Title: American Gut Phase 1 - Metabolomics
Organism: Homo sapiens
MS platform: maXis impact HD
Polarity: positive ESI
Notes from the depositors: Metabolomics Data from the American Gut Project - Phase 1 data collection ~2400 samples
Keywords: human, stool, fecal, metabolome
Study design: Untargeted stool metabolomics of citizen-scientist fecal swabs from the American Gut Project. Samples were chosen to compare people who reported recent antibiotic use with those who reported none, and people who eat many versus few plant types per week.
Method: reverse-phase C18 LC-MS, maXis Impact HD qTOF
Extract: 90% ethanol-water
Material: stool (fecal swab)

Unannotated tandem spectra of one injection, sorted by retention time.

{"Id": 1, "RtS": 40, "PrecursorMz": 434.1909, "peakList": [[83.0846, 77], [119.0717, 93], [159.0630, 63], [169.0985, 93], [182.1199, 66], [183.1395, 52], [199.0940, 71], [201.0676, 154], [253.0887, 52], [279.1250, 49], [304.1274, 77], [323.1593, 44], [364.3885, 66], [365.7811, 71], [375.1754, 52], [376.8522, 55], [378.0260, 60], [382.8084, 66], [383.2186, 63], [392.1768, 49], [395.1948, 55], [403.0110, 74], [407.2010, 66], [416.1650, 55], [417.1702, 71], [434.1883, 1000]]}

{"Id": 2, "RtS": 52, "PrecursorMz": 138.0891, "peakList": [[92.0556, 59], [103.0378, 51], [110.0970, 135], [117.0347, 92], [125.9649, 70], [126.0452, 197], [127.0436, 78], [133.0729, 57], [135.0514, 92], [138.0899, 1000]]}

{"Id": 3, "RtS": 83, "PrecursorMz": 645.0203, "peakList": [[211.0946, 328], [292.0124, 552], [338.9566, 284], [407.0294, 403], [415.0122, 299], [434.9907, 478], [451.1898, 373], [476.4200, 299], [492.8090, 299], [521.4133, 284], [526.0503, 239], [532.7953, 239], [546.1684, 239], [551.2147, 328], [554.2280, 358], [560.7047, 373], [605.2292, 328], [609.4340, 433], [618.9594, 254], [641.1005, 358], [645.0126, 1000]]}

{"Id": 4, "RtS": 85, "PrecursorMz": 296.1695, "peakList": [[174.9913, 58], [191.8609, 77], [210.9890, 102], [237.0684, 80], [246.0966, 80], [250.0436, 65], [251.1332, 62], [254.9066, 71], [254.9716, 55], [290.9227, 86], [296.1694, 1000]]}

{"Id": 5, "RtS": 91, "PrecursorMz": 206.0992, "peakList": [[84.9496, 37], [115.0530, 33], [118.0678, 99], [119.0675, 37], [130.0672, 57], [132.0795, 68], [135.9348, 29], [142.9829, 46], [143.0716, 70], [144.0818, 107], [146.0617, 393], [147.0622, 97], [159.0881, 25], [160.0954, 38], [170.0571, 75], [171.0080, 41], [171.0649, 38], [176.9873, 32], [184.9793, 40], [188.0707, 1000], [189.0711, 177], [206.0967, 72]]}

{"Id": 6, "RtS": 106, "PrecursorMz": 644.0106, "peakList": [[161.0207, 62], [265.9447, 72], [266.0786, 50], [271.1420, 72], [335.0994, 122], [335.3084, 55], [372.9674, 47], [391.8029, 77], [418.9896, 40], [433.4078, 65], [443.0130, 62], [455.0704, 57], [458.7823, 40], [475.8462, 72], [505.4355, 114], [528.0172, 82], [562.0211, 79], [579.3503, 42], [584.9537, 47], [610.9984, 45], [644.0049, 1000]]}

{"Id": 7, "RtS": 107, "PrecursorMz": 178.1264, "peakList": [[91.0524, 42], [119.0486, 197], [130.9987, 55], [132.9623, 48], [133.9716, 55], [135.9225, 67], [139.0496, 86], [149.0115, 44], [159.9660, 52], [170.0572, 73], [178.1241, 1000]]}

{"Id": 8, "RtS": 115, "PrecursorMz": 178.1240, "peakList": [[98.0155, 97], [119.0473, 219], [137.0052, 97], [140.9530, 60], [150.0141, 66], [153.9324, 103], [162.9696, 75], [178.1202, 1000]]}

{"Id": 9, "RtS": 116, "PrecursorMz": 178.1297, "peakList": [[84.9617, 137], [114.9676, 160], [116.0672, 191], [119.0487, 1000], [128.9438, 282], [150.0143, 321], [155.9715, 244], [156.9735, 153], [166.9832, 206]]}

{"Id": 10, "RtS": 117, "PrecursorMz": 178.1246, "peakList": [[119.0493, 200], [128.9466, 74], [130.9999, 47], [136.9282, 96], [142.9893, 66], [154.9287, 58], [158.0508, 123], [158.9586, 58], [159.9472, 66], [178.1216, 1000]]}

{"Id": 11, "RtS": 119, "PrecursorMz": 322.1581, "peakList": [[136.0591, 99], [136.0785, 74], [164.0679, 338], [164.9429, 99], [182.0802, 456], [184.1034, 169], [187.0172, 114], [206.0679, 81], [210.9712, 110], [215.0332, 77], [231.0885, 99], [253.1016, 107], [263.8910, 136], [265.0233, 85], [275.0804, 99], [277.0903, 85], [278.0907, 59], [303.1404, 1000], [304.1477, 92], [317.0004, 74], [322.1555, 74]]}

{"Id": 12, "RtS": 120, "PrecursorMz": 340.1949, "peakList": [[128.9948, 92], [154.9383, 89], [257.0505, 101], [274.8209, 70], [280.9410, 85], [281.0927, 79], [281.1476, 51], [282.1815, 114], [283.9363, 70], [284.8654, 63], [288.1384, 104], [290.0609, 66], [294.1047, 63], [296.8893, 95], [299.0336, 85], [300.8105, 85], [306.1042, 70], [311.1995, 54], [316.0384, 92], [323.1207, 73], [336.0096, 57], [340.1958, 1000]]}

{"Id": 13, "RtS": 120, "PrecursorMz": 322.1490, "peakList": [[97.9722, 86], [136.0749, 55], [151.1540, 74], [164.0698, 386], [165.0735, 110], [182.0438, 101], [182.0792, 212], [195.0108, 74], [208.9615, 61], [224.0980, 141], [244.9103, 74], [248.0364, 71], [272.9117, 71], [273.9972, 144], [277.0919, 74], [280.9933, 101], [292.0049, 92], [300.9141, 77], [303.1445, 1000], [304.1396, 83], [306.9969, 83], [317.1167, 74], [320.1554, 86]]}

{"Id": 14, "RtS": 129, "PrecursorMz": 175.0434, "peakList": [[92.9468, 80], [98.0127, 64], [114.9036, 69], [115.0076, 69], [128.9482, 38], [133.0316, 117], [133.9288, 64], [146.0419, 219], [150.9440, 75], [154.0405, 55], [155.0467, 153], [158.0621, 82], [175.0431, 1000]]}

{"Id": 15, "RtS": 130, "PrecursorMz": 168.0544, "peakList": [[79.0510, 36], [94.0790, 53], [102.9696, 33], [108.9495, 36], [114.9668, 33], [119.0042, 49], [126.0430, 90], [135.0464, 118], [139.0521, 271], [145.0118, 46], [148.0580, 61], [153.9694, 53], [163.0243, 38], [168.0544, 1000]]}

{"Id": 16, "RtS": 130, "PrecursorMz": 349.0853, "peakList": [[115.0075, 73], [139.9585, 41], [151.0263, 39], [159.0337, 158], [161.0048, 38], [172.0517, 36], [177.0432, 46], [186.9229, 44], [203.0602, 71], [209.0778, 43], [212.8650, 32], [221.0683, 158], [222.0271, 52], [239.0777, 41], [245.9022, 38], [247.0390, 33], [247.9315, 38], [249.0400, 35], [251.0797, 41], [252.0781, 33], [262.0082, 52], [287.0844, 41], [289.0744, 54], [305.0343, 41], [308.9566, 39], [313.0221, 46], [347.1704, 103], [349.0810, 1000]]}

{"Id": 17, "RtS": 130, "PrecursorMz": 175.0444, "peakList": [[77.0028, 35], [98.0007, 75], [106.9850, 47], [108.0341, 61], [110.9480, 46], [117.0414, 55], [120.0278, 42], [123.9698, 49], [126.0408, 63], [127.0379, 53], [133.0341, 115], [133.9329, 44], [135.0453, 47], [146.0409, 265], [153.0101, 60], [155.0114, 55], [155.0469, 195], [158.9910, 25], [175.0426, 1000]]}

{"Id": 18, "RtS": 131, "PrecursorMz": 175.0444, "peakList": [[98.0137, 116], [104.0283, 65], [108.0337, 47], [117.0394, 69], [125.0846, 107], [125.9566, 56], [126.0365, 65], [128.9506, 63], [133.0305, 112], [133.9263, 45], [135.0491, 54], [142.0335, 45], [146.0409, 523], [151.9347, 49], [155.0219, 40], [155.0445, 141], [169.9436, 45], [175.0433, 1000]]}

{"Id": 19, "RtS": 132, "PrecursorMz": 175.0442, "peakList": [[98.0104, 115], [114.9715, 70], [116.0277, 77], [117.0362, 154], [130.9690, 109], [132.9332, 64], [133.0334, 212], [141.0466, 93], [142.0377, 183], [146.0393, 721], [151.9369, 147], [155.0488, 256], [163.0282, 160], [169.9983, 61], [175.0447, 1000]]}

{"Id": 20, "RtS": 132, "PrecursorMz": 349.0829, "peakList": [[92.0616, 58], [142.9372, 70], [151.1492, 70], [159.0377, 92], [169.0701, 73], [177.0442, 61], [185.0097, 70], [203.0547, 70], [204.8531, 73], [221.0707, 254], [233.0732, 55], [241.0843, 52], [247.0860, 70], [265.1067, 119], [291.0755, 104], [292.0876, 76], [296.3528, 86], [296.9523, 58], [301.1425, 58], [310.9323, 64], [324.9475, 83], [327.1693, 55], [332.2184, 64], [347.1625, 168], [349.0840, 1000]]}

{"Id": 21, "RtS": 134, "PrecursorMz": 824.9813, "peakList": [[123.0847, 125], [128.0691, 78], [138.0546, 271], [170.0813, 292], [171.0822, 85], [188.0929, 1000], [189.0973, 186], [230.1049, 102], [269.1140, 108], [285.1810, 95], [349.1440, 95], [369.0856, 78], [386.0964, 85], [389.1454, 108], [421.1664, 85], [445.0911, 102], [485.0083, 105], [522.7830, 85], [546.0655, 115], [546.8961, 88], [554.6137, 92], [558.1481, 102], [635.0179, 98], [699.8528, 88], [704.4946, 112], [755.5117, 88], [770.3570, 115], [812.9523, 81]]}

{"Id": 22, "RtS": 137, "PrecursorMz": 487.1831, "peakList": [[176.9980, 72], [177.1108, 96], [193.0019, 65], [193.0311, 99], [213.9015, 96], [221.9121, 92], [224.9464, 68], [230.1530, 68], [231.0923, 86], [238.0380, 113], [279.0196, 72], [306.8563, 82], [311.9149, 92], [320.9340, 68], [335.8577, 86], [348.1636, 116], [349.1901, 113], [386.2356, 120], [391.0916, 99], [393.2029, 168], [407.1888, 1000], [408.1838, 86], [409.1699, 134], [410.1638, 68], [426.1490, 75], [467.5248, 68], [480.2839, 137], [485.1751, 106]]}

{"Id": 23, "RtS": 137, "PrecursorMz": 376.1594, "peakList": [[131.0020, 56], [137.0624, 39], [153.9868, 115], [183.1475, 68], [207.0508, 61], [227.2001, 68], [229.0632, 56], [269.0230, 71], [269.0526, 41], [270.3183, 51], [270.9557, 61], [295.2016, 63], [298.1637, 59], [311.0283, 46], [312.8021, 59], [314.8737, 51], [315.1505, 46], [318.1496, 61], [319.1386, 59], [321.0821, 68], [323.1061, 63], [331.9669, 59], [336.1761, 54], [348.7062, 68], [351.1357, 46], [363.0777, 61], [365.0937, 71], [376.1570, 1000]]}

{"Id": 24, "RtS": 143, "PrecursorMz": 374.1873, "peakList": [[87.0424, 104], [89.0581, 50], [103.0378, 1000], [103.0735, 70], [104.0419, 50], [119.0697, 32], [121.0849, 36], [131.0695, 49], [133.0857, 71], [147.0643, 235], [147.1020, 31], [163.0966, 60], [191.0909, 180], [207.1224, 72], [235.1173, 207], [236.1215, 43], [251.1487, 44], [253.1271, 37], [261.1294, 111], [279.1437, 236], [280.1484, 48], [309.1536, 422], [310.1576, 93], [319.1362, 932], [355.1607, 556], [356.1621, 153], [357.1621, 30], [372.1870, 178]]}

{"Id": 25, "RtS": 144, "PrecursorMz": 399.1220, "peakList": [[83.0349, 75], [99.0405, 98], [103.0707, 72], [120.8463, 105], [149.0693, 101], [153.0853, 134], [217.0515, 98], [233.0538, 78], [235.0780, 95], [239.0825, 78], [273.1201, 78], [279.9845, 72], [322.0877, 75], [332.0506, 121], [332.9869, 75], [334.0150, 78], [341.1191, 529], [342.1200, 314], [367.9983, 91], [368.9999, 72], [375.0514, 105], [377.0043, 222], [377.9979, 82], [379.1072, 193], [381.1812, 85], [383.8472, 78], [397.1117, 95], [399.1226, 1000]]}

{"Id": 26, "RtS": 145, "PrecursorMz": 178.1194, "peakList": [[91.0512, 321], [119.0461, 1000], [136.9307, 284], [149.0122, 222], [155.9738, 519], [170.0201, 296]]}

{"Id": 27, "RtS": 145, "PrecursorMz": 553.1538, "peakList": [[126.0541, 65], [166.9952, 48], [182.0918, 44], [212.0827, 55], [212.2116, 63], [214.1105, 44], [265.1010, 77], [305.1709, 42], [328.9772, 51], [335.1052, 44], [337.1035, 75], [368.9096, 55], [374.0612, 71], [377.1258, 42], [391.1270, 42], [391.1511, 61], [405.2059, 40], [407.0272, 46], [457.2051, 46], [466.0176, 49], [473.1963, 1000], [473.9344, 53], [474.1595, 101], [474.1993, 309], [475.2059, 63], [492.0738, 53], [493.1479, 42], [537.2259, 59]]}

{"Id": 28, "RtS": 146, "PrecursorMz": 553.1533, "peakList": [[124.9962, 40], [185.1157, 30], [237.9446, 40], [243.0879, 37], [277.0831, 48], [311.0920, 37], [311.9441, 28], [328.0265, 35], [338.0463, 32], [339.0232, 33], [354.3493, 66], [361.9857, 50], [375.1765, 40], [375.2079, 51], [384.1301, 45], [387.1674, 38], [391.1123, 37], [437.4357, 42], [451.2208, 48], [473.1973, 1000], [474.2068, 123], [475.1985, 58], [495.2104, 40], [509.0249, 35], [534.1409, 38], [535.0067, 35], [544.6310, 40], [553.1511, 262]]}

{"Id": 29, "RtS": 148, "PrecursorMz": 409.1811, "peakList": [[93.0663, 15], [145.0148, 26], [181.0280, 18], [205.1046, 15], [235.9816, 14], [244.0927, 24], [249.0285, 15], [261.1372, 14], [263.8324, 21], [271.0371, 14], [275.1086, 45], [276.1182, 15], [305.1291, 21], [305.1550, 18], [306.1932, 14], [319.1325, 85], [320.1473, 18], [324.9465, 28], [347.0002, 17], [349.1843, 61], [360.9378, 21], [370.9612, 27], [378.2002, 24], [383.9918, 14], [384.9247, 15], [407.1830, 257], [407.3887, 18], [409.1835, 1000]]}

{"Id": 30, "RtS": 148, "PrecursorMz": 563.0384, "peakList": [[151.0699, 28], [166.0587, 25], [271.0340, 69], [290.0132, 23], [293.0132, 1000], [293.0972, 32], [293.6967, 25], [294.0176, 180], [295.0058, 105], [295.1563, 23], [300.2014, 21], [301.9584, 23], [304.9054, 22], [311.0315, 47], [312.0162, 25], [332.1886, 22], [338.0558, 26], [363.0139, 24], [410.2201, 25], [420.0396, 23], [445.0446, 27], [487.0225, 22], [522.0431, 21], [560.2143, 28], [561.1398, 26], [561.2003, 27]]}

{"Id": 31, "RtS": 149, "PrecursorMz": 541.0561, "peakList": [[116.0281, 34], [156.0110, 526], [157.0139, 49], [158.0081, 32], [271.0327, 1000], [272.0329, 126], [273.0275, 86]]}

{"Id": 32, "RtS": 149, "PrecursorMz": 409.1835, "peakList": [[349.1825, 127], [350.1884, 24], [407.1882, 1000], [409.1886, 89]]}

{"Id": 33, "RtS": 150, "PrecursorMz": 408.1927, "peakList": [[349.1824, 513], [350.1881, 81], [408.1921, 1000]]}

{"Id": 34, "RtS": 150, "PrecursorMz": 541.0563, "peakList": [[116.0264, 44], [156.0117, 592], [157.0149, 45], [271.0312, 1000], [272.0364, 164], [273.0286, 35], [459.2809, 30]]}

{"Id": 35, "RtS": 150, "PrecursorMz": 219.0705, "peakList": [[113.0371, 15], [115.0065, 13], [117.0391, 16], [119.0005, 11], [126.0432, 41], [130.0427, 14], [133.0141, 31], [133.0325, 14], [139.0513, 98], [145.0140, 17], [146.0408, 122], [147.0422, 23], [148.0565, 23], [152.0650, 12], [155.0450, 39], [159.0483, 77], [161.0646, 163], [168.0551, 283], [168.9182, 11], [181.0650, 52], [189.0447, 11], [190.0678, 395], [195.0104, 11], [195.0568, 15], [196.0681, 32], [203.0598, 14], [207.0529, 16], [219.0700, 1000]]}

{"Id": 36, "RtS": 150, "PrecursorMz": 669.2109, "peakList": [[103.0371, 145], [103.0730, 25], [131.0701, 25], [147.0658, 65], [156.0108, 486], [191.0903, 56], [207.1187, 21], [235.1182, 55], [271.0318, 1000], [272.0343, 109], [273.0287, 52], [279.1468, 27], [323.1725, 27], [353.1816, 142], [399.1858, 571], [400.1927, 85], [401.1877, 22]]}

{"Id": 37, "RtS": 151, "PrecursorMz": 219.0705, "peakList": [[117.0375, 17], [120.0264, 13], [126.0427, 49], [127.0406, 9], [130.0459, 10], [133.0169, 14], [137.0362, 18], [139.0512, 83], [145.0186, 8], [146.0421, 134], [147.0470, 12], [148.0605, 26], [152.0599, 12], [155.0454, 25], [159.0505, 59], [161.0632, 116], [163.0211, 10], [168.0549, 268], [170.0497, 9], [177.0589, 17], [181.0623, 67], [189.0450, 7], [190.0671, 327], [191.0630, 9], [196.0688, 15], [203.0575, 7], [207.0542, 8], [219.0709, 1000]]}

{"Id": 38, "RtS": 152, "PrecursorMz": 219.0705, "peakList": [[82.0163, 9], [98.0141, 10], [103.0403, 22], [115.0053, 18], [117.0368, 10], [124.0307, 22], [126.0433, 55], [133.0287, 23], [137.0378, 30], [139.0518, 102], [145.0201, 20], [146.0405, 151], [148.0550, 16], [151.0271, 10], [155.0463, 73], [159.0493, 62], [160.0366, 9], [161.0654, 180], [168.0540, 218], [169.0515, 10], [177.0060, 18], [177.0411, 20], [181.0626, 103], [182.0634, 12], [189.0453, 25], [189.9815, 10], [190.0675, 322], [219.0704, 1000]]}

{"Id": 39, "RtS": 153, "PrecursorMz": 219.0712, "peakList": [[103.0412, 12], [113.0358, 9], [115.0047, 9], [118.0260, 7], [124.0271, 8], [126.0439, 9], [132.0281, 11], [133.0325, 17], [137.0358, 30], [139.0496, 26], [140.9973, 9], [146.0415, 104], [146.1287, 8], [146.1549, 10], [147.0531, 8], [148.0564, 20], [155.0463, 32], [156.0449, 8], [159.0474, 34], [161.0652, 71], [168.0544, 165], [169.0562, 7], [177.0457, 10], [181.0634, 45], [190.0673, 210], [195.0517, 12], [196.0679, 16], [219.0705, 1000]]}

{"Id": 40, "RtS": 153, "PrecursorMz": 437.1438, "peakList": [[145.0266, 12], [176.8844, 11], [189.0443, 16], [207.0494, 25], [220.2138, 10], [221.0763, 17], [248.0869, 17], [252.8604, 8], [277.0959, 31], [291.1070, 13], [303.1642, 12], [319.1393, 12], [321.1272, 11], [335.0978, 15], [335.1294, 9], [336.1522, 11], [350.0364, 10], [367.2359, 11], [371.0333, 10], [379.1289, 52], [397.1861, 9], [401.0285, 15], [410.9868, 11], [419.1302, 9], [435.1406, 12], [435.2170, 113], [435.4481, 9], [437.1378, 1000]]}

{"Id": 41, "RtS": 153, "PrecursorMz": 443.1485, "peakList": [[103.0365, 49], [109.0643, 28], [116.0676, 30], [189.0296, 35], [189.0681, 23], [216.0017, 25], [229.1611, 28], [235.1033, 26], [239.0864, 29], [249.1316, 36], [263.9058, 28], [265.1782, 25], [303.0508, 46], [305.1591, 26], [363.2190, 39], [383.0936, 54], [385.0498, 40], [385.1446, 533], [386.1473, 59], [390.0005, 25], [399.1492, 42], [401.9823, 28], [408.0445, 27], [411.1718, 31], [414.0844, 28], [419.9834, 28], [441.1348, 42], [443.1498, 1000]]}

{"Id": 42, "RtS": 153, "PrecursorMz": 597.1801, "peakList": [[114.9735, 91], [142.0575, 82], [173.0515, 94], [203.0478, 65], [243.9730, 62], [257.1462, 117], [301.0825, 59], [320.8252, 88], [325.2074, 88], [349.9202, 82], [375.0473, 109], [379.0591, 67], [381.1220, 65], [391.1946, 65], [439.1873, 138], [459.1199, 65], [498.2758, 91], [517.2219, 1000], [518.2084, 199], [521.4882, 109], [553.3013, 123], [554.0287, 114], [577.1749, 82], [578.2844, 65], [591.1441, 79], [594.2635, 88], [595.3308, 103], [597.1796, 507]]}

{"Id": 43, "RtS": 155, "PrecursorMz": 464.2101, "peakList": [[124.9908, 34], [133.0838, 25], [147.0859, 32], [149.0970, 32], [154.9538, 34], [179.1240, 73], [191.0610, 26], [200.1029, 32], [233.0681, 47], [247.9655, 31], [288.2657, 41], [293.9670, 24], [303.1916, 27], [307.0711, 26], [309.1252, 27], [313.0615, 30], [341.2463, 32], [406.2023, 288], [407.0707, 26], [407.1916, 34], [408.2104, 31], [409.4382, 38], [423.6547, 33], [432.0598, 34], [457.2571, 45], [461.3192, 57], [462.3109, 24], [464.2097, 1000]]}

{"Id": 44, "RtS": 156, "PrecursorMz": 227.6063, "peakList": [[93.0697, 49], [139.0535, 81], [145.0172, 356], [150.0583, 47], [161.0647, 291], [163.0221, 90], [163.0619, 35], [163.9401, 37], [181.0366, 47], [183.0772, 287], [184.0835, 43], [186.9565, 53], [187.0715, 39], [189.0450, 267], [190.0434, 84], [192.9096, 55], [196.0822, 63], [198.1870, 41], [202.8524, 45], [203.1834, 39], [205.0912, 1000], [205.9760, 33], [207.0535, 169], [209.0616, 41], [226.0735, 59]]}

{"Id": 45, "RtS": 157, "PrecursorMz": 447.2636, "peakList": [[87.0424, 136], [89.0585, 274], [103.0382, 521], [121.0853, 33], [131.0683, 77], [133.0842, 242], [134.0862, 34], [147.0632, 37], [175.0964, 41], [177.1107, 189], [191.0925, 74], [207.1230, 41], [219.1228, 33], [221.1360, 54], [235.1169, 86], [323.1700, 38], [341.1776, 31], [383.2288, 58], [385.2114, 28], [393.2113, 272], [411.2194, 72], [429.2341, 1000], [430.2356, 236], [431.2369, 51], [432.2322, 21], [447.2626, 121]]}

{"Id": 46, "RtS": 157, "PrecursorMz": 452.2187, "peakList": [[363.1638, 23], [393.2101, 550], [394.2131, 78], [452.2195, 1000]]}

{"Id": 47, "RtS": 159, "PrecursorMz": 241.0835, "peakList": [[115.0057, 21], [126.0436, 56], [133.0338, 32], [139.0512, 107], [145.0158, 37], [146.0406, 136], [148.0558, 20], [152.0607, 25], [155.0475, 64], [159.0323, 35], [159.0508, 82], [161.0655, 109], [163.0259, 39], [168.0540, 210], [177.0427, 32], [181.0603, 99], [183.0787, 89], [189.0429, 38], [190.0677, 196], [191.0703, 17], [195.0532, 14], [203.0734, 89], [207.0531, 20], [212.0803, 152], [218.0778, 32], [221.0732, 19], [233.0699, 22], [241.0833, 1000]]}

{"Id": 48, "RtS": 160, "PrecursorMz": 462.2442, "peakList": [[87.0424, 60], [89.0582, 81], [103.0380, 1000], [103.0744, 69], [104.0418, 51], [121.0861, 39], [131.0700, 51], [133.0853, 91], [147.0644, 227], [147.1021, 50], [163.0955, 45], [191.0911, 176], [207.1234, 57], [235.1184, 193], [279.1442, 77], [323.1693, 63], [339.1985, 33], [349.1830, 242], [367.1971, 44], [397.2075, 264], [398.2093, 43], [407.1896, 940], [408.1922, 77], [443.2122, 519], [444.2153, 130], [445.2176, 44], [460.2390, 500], [462.2430, 40]]}

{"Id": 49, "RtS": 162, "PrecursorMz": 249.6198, "peakList": [[100.9898, 50], [111.0427, 37], [115.0040, 50], [133.0912, 39], [147.0220, 42], [148.0547, 48], [152.0648, 44], [161.0638, 98], [163.0256, 129], [168.9832, 35], [171.0303, 44], [182.0692, 44], [183.0788, 338], [189.0440, 447], [196.0926, 109], [197.9878, 59], [203.0576, 44], [204.9786, 52], [205.0899, 510], [207.0592, 107], [220.0733, 42], [225.0638, 96], [225.9552, 63], [227.1035, 1000], [233.0705, 294], [235.2518, 54], [247.1979, 48], [247.2479, 55]]}

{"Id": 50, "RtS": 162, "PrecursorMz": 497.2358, "peakList": [[407.1904, 38], [408.1908, 22], [437.2358, 103], [495.2409, 1000], [497.2375, 200]]}

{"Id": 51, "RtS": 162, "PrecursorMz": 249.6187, "peakList": [[89.0581, 162], [100.9912, 85], [110.0464, 96], [126.0438, 124], [145.0186, 379], [160.0683, 82], [161.0694, 245], [163.0292, 236], [170.1071, 71], [173.0083, 96], [173.0589, 66], [181.0328, 91], [182.0736, 99], [183.0793, 681], [184.0802, 143], [189.0444, 360], [196.0835, 157], [205.0682, 140], [205.0919, 319], [207.0520, 398], [208.9398, 66], [209.0552, 82], [218.1007, 203], [224.8680, 60], [225.0667, 110], [227.1039, 1000], [228.0968, 135], [233.0710, 453]]}
